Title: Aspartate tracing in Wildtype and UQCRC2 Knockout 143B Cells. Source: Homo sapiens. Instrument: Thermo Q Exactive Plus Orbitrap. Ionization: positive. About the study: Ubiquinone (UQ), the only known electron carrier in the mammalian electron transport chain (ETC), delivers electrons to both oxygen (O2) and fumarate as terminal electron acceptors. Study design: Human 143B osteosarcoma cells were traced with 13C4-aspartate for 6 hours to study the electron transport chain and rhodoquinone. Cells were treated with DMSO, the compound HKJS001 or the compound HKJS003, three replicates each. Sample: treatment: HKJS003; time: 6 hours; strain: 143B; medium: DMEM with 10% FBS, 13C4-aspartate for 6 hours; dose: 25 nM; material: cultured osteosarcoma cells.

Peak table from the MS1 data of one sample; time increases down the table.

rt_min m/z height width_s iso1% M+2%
4.63 253.216 5.8e4 374 - -
4.63 204.138 5.7e4 14 - -
4.63 256.175 4.9e4 64 - -
4.63 149.026 4.8e4 29 - -
4.63 82.066 4.3e4 13 - -
4.63 73.029 4.0e4 19 - -
4.66 95.049 5.5e4 43 - -
4.66 122.071 3.5e4 14 - -
4.68 453.187 2.2e5 23 - -
4.68 115.063 1.5e5 13 - -
4.68 325.153 1.4e5 13 - -
4.68 215.139 9.2e4 30 - -
4.68 237.086 8.7e4 17 - -
4.68 136.048 7.4e4 9 - -
4.68 131.070 6.2e4 68 - -
4.68 170.154 5.9e4 375 - -
4.68 98.097 5.5e4 105 - -
4.68 226.180 5.5e4 151 - -
4.68 90.018 4.5e4 25 - -
4.68 129.070 3.4e4 16 - -
4.71 353.116 1.0e5 13 - -
4.71 229.235 6.4e4 149 - -
4.71 151.075 5.8e4 78 - -
4.71 407.166 4.8e4 7 - -
4.71 199.175 4.7e4 14 - -
4.71 185.128 4.0e4 16 - -
4.73 241.154 1.9e5 30 - -
4.73 138.055 7.3e4 55 - -
4.73 86.006 6.2e4 140 - -
4.73 231.133 5.6e4 12 - -
4.73 227.138 5.4e4 33 - -
4.73 304.175 4.1e4 32 - -
4.73 75.094 3.3e4 7 - -
4.75 212.084 2.2e5 56 - -
4.75 164.107 6.6e4 249 - -
4.75 786.597 6.5e4 19 - -
4.75 244.063 5.2e4 19 - -
4.75 217.118 5.0e4 14 - -
4.75 758.567 4.0e4 16 - -
4.78 190.086 2.2e5 13 - -
4.78 158.117 2.1e5 20 - -
4.78 102.047 1.2e5 16 - -
4.78 93.070 1.2e5 17 - -
4.78 171.076 1.2e5 19 - -
4.78 105.070 1.1e5 39 - -
4.78 409.066 1.1e5 12 - -
4.78 387.084 1.1e5 12 - -
4.78 79.055 5.6e4 14 - -
4.78 180.138 5.6e4 260 - -
4.78 548.295 5.3e4 13 - -
4.78 187.107 5.2e4 77 - -
4.78 271.226 5.0e4 135 - -
4.78 488.393 4.8e4 39 - -
4.78 171.116 4.7e4 7 - -
4.78 124.112 4.0e4 57 - -
4.78 127.112 3.8e4 27 - -
4.78 174.124 3.7e4 19 - -
4.80 157.170 2.4e5 49 - -
4.80 148.075 1.0e5 13 - -
4.80 536.393 9.3e4 14 48 -
4.80 161.096 8.9e4 200 - -
4.80 178.086 8.7e4 35 - -
4.80 132.065 7.1e4 26 - -
4.80 188.068 7.0e4 12 - -
4.80 215.102 6.5e4 6 - -
4.80 422.183 6.3e4 9 - -
4.80 229.154 5.7e4 14 - -
4.80 212.077 5.6e4 39 - -
4.80 732.552 4.3e4 14 - -
4.80 201.112 3.4e4 22 - -
4.83 144.081 2.2e5 14 - -
4.83 167.083 1.7e5 14 - -
4.83 119.073 1.2e5 14 - -
4.83 404.217 9.6e4 13 - -
4.83 127.087 8.2e4 61 - -
4.83 197.165 7.1e4 17 - -
4.83 108.081 5.3e4 91 - -
4.83 746.602 4.7e4 12 - -
4.83 234.083 4.5e4 14 - -
4.85 120.068 8.7e4 9 - -
4.85 518.213 7.9e4 13 - -
4.85 552.163 5.6e4 7 - -
4.85 620.153 4.5e4 12 - -
4.85 194.154 4.4e4 39 - -
4.85 399.142 3.9e4 17 - -
4.85 173.165 3.3e4 32 - -
4.87 193.095 1.5e5 14 - -
4.87 213.138 1.5e5 13 - -
4.87 200.092 9.2e4 23 - -
4.87 212.081 8.1e4 56 - -
4.87 139.112 6.3e4 121 - -
4.87 213.112 4.6e4 41 - -
4.87 141.102 4.5e4 42 - -
4.87 115.123 4.3e4 9 - -
4.87 147.055 4.3e4 48 - -
4.90 294.154 1.1e5 25 - -
4.90 421.137 7.1e4 16 - -
4.90 226.024 5.5e4 17 - -
4.90 209.153 5.4e4 51 - -
4.90 222.148 5.1e4 36 - -
4.90 125.096 3.4e4 16 - -
4.92 345.086 2.4e5 22 21 -
4.92 112.087 1.1e5 200 - -
4.92 276.144 5.2e4 16 - -
4.92 335.278 4.7e4 32 - -
4.92 282.279 4.2e4 20 - -
4.95 156.065 1.3e5 20 - -
4.95 208.064 1.0e5 20 - -
4.95 149.096 6.8e4 139 - -
4.95 216.123 6.8e4 25 - -
4.95 182.117 5.8e4 196 - -
4.95 165.102 3.8e4 31 - -
4.95 73.029 3.7e4 31 - -
4.95 155.070 3.6e4 12 - -
4.95 227.127 3.2e4 22 - -
4.95 206.154 3.1e4 16 - -
4.95 384.221 3.0e4 9 - -
4.97 137.071 4.3e4 16 - -
4.97 179.091 3.9e4 20 - -
4.97 139.086 3.8e4 22 - -
4.97 256.175 3.6e4 25 - -
4.97 98.060 3.2e4 15 - -
4.97 202.122 3.0e4 10 - -
5.00 144.065 1.2e5 30 - -
5.00 458.383 3.7e4 10 - -
5.00 223.096 3.5e4 12 - -
5.00 170.165 3.4e4 13 - -
5.00 231.134 3.3e4 16 - -
5.02 133.076 2.0e5 12 - -
5.02 120.102 1.0e5 48 - -
5.02 114.055 7.8e4 44 - -
5.02 88.079 6.3e4 29 - -
5.02 393.297 3.5e4 19 - -
5.02 656.251 3.4e4 10 - -
5.02 183.086 3.2e4 10 - -
5.02 255.231 2.8e4 13 - -
5.04 262.165 1.1e5 17 - -
5.04 126.066 6.7e4 52 - -
5.04 128.953 6.1e4 13 - -
5.04 212.033 5.5e4 12 - -
5.04 198.112 3.7e4 23 - -
5.04 220.169 3.6e4 9 - -
5.07 141.066 2.2e5 19 - -
5.07 139.098 1.8e5 16 - -
5.07 217.107 3.2e4 15 - -
5.07 105.954 3.0e4 13 - -
5.07 176.093 2.8e4 9 - -
5.09 210.112 4.7e4 110 - -
5.09 324.216 4.5e4 25 - -
5.09 168.123 3.8e4 26 - -
5.09 284.961 3.7e4 10 - -
5.09 129.066 3.1e4 12 - -
5.12 195.138 4.2e4 39 - -
5.12 447.159 3.7e4 33 - -
5.12 201.123 3.4e4 19 - -
5.12 200.128 2.9e4 10 - -
5.12 89.025 2.5e4 10 - -
5.14 245.149 4.1e4 23 - -
5.14 215.128 3.5e4 12 - -
5.14 127.075 3.0e4 9 - -
5.14 199.170 2.5e4 16 - -
5.17 154.086 7.6e4 193 - -
5.17 446.167 6.9e4 163 - -
5.17 663.452 4.0e4 23 - -
5.17 184.133 4.0e4 22 - -
5.17 177.127 3.8e4 13 - -
5.17 225.138 3.0e4 12 - -
5.17 173.155 3.0e4 13 - -
5.19 151.112 3.0e4 25 - -
5.21 203.102 1.9e5 19 - -
5.21 183.113 5.8e4 23 - -
5.21 734.566 5.2e4 22 - -
5.21 206.139 5.1e4 54 - -
5.21 109.065 5.1e4 33 - -
5.21 432.279 3.8e4 9 - -
5.21 214.180 3.4e4 15 - -
5.21 127.073 3.1e4 13 - -
5.24 132.096 1.8e5 28 - -
5.24 209.092 1.7e5 15 - -
5.24 148.097 1.1e5 22 - -
5.24 121.101 4.9e4 48 - -
5.24 422.183 4.4e4 13 - -
5.24 249.184 3.8e4 26 - -
5.24 105.074 3.6e4 32 - -
5.24 153.138 3.0e4 12 - -
5.26 213.094 1.7e5 220 - -
5.26 192.065 1.2e5 13 - -
5.26 186.076 1.0e5 20 - -
5.26 132.089 1.0e5 23 - -
5.26 132.095 9.5e4 15 - -
5.26 514.311 7.4e4 38 - -
5.26 140.070 6.0e4 26 - -
5.26 173.128 5.7e4 36 - -
5.26 260.124 5.5e4 15 - -
5.26 132.112 4.4e4 12 - -
5.26 505.220 4.1e4 17 - -
5.26 88.103 4.1e4 12 - -
5.26 417.262 3.6e4 10 - -
5.26 332.185 3.4e4 13 - -
5.29 214.099 2.3e5 154 - -
